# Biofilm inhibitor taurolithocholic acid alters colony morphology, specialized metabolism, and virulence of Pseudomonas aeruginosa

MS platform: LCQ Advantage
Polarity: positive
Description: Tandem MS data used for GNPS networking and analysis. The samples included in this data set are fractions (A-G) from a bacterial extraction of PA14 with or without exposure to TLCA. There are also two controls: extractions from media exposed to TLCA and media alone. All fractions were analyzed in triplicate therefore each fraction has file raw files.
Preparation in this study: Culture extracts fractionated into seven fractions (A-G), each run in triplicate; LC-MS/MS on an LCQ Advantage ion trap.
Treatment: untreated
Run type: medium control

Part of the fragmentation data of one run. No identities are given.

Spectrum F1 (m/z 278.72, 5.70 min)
  263.80: 30
  263.11: 15
  260.67: 9
  236.13: 7
  207.90: 26
  204.81: 60
  204.20: 72
  202.19: 4
  166.77: 56
  149.15: 100

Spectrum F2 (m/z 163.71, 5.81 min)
  149.58: 100
  148.68: 23
  146.57: 19
  145.05: 16
  144.26: 2
  133.55: 34
  131.63: 4
  130.66: 33
  128.83: 10
  120.83: 2
  119.63: 10
  118.77: 21
  117.73: 26
  116.76: 11
  106.64: 29
  104.78: 14
  100.76: 11
  88.82: 7

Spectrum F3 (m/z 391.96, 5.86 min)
  360.40: 1
  279.81: 5
  278.73: 63
  277.03: 2
  261.50: 2
  260.56: 9
  259.92: 6
  180.64: 1
  167.65: 1
  166.73: 46
  165.35: 2
  162.80: 2
  149.93: 2
  148.97: 100
  112.65: 2
  111.85: 1

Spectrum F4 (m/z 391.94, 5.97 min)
  319.63: 2
  279.80: 3
  278.75: 68
  277.79: 2
  260.46: 11
  259.36: 2
  180.74: 2
  166.78: 54
  165.90: 1
  150.08: 7
  149.01: 100
  112.66: 5

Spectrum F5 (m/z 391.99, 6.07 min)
  325.46: 2
  291.24: 1
  279.76: 8
  278.70: 62
  277.61: 1
  260.67: 12
  260.05: 5
  258.06: 2
  254.45: 1
  167.66: 1
  166.76: 44
  165.82: 2
  149.98: 3
  148.99: 100
  112.55: 2

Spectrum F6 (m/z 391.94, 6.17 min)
  279.76: 2
  278.74: 65
  277.59: 1
  260.50: 17
  231.65: 1
  180.80: 2
  167.56: 1
  166.73: 55
  166.09: 3
  150.03: 4
  148.98: 100
  112.64: 4

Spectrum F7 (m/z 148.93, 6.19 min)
  135.62: 5
  134.51: 46
  131.21: 3
  129.78: 33
  116.65: 100
  106.94: 5
  101.78: 16

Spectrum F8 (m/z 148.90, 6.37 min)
  134.49: 20
  130.74: 8
  129.72: 15
  116.68: 100
  101.70: 3
  84.70: 6
  73.02: 4

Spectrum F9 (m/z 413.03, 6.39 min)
  413.11: 100
  394.88: 34
  381.76: 5
  380.70: 48
  376.89: 14
  335.11: 12
  332.45: 10
  301.81: 4
  300.82: 78
  275.16: 11
  162.80: 13

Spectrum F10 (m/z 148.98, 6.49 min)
  148.64: 4
  136.53: 3
  134.53: 42
  132.01: 3
  130.99: 3
  116.57: 100
  114.35: 3
  107.85: 5
  101.89: 7
  74.04: 10
  58.74: 10

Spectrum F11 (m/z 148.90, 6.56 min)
  148.72: 10
  134.52: 41
  130.72: 4
  116.56: 100
  115.21: 3
  103.75: 8
  92.53: 8
  72.76: 8

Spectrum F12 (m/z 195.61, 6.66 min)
  195.26: 10
  181.47: 47
  180.39: 5
  178.97: 4
  176.58: 9
  166.27: 6
  163.74: 100
  162.73: 47
  148.61: 11
  132.82: 5
  110.65: 3
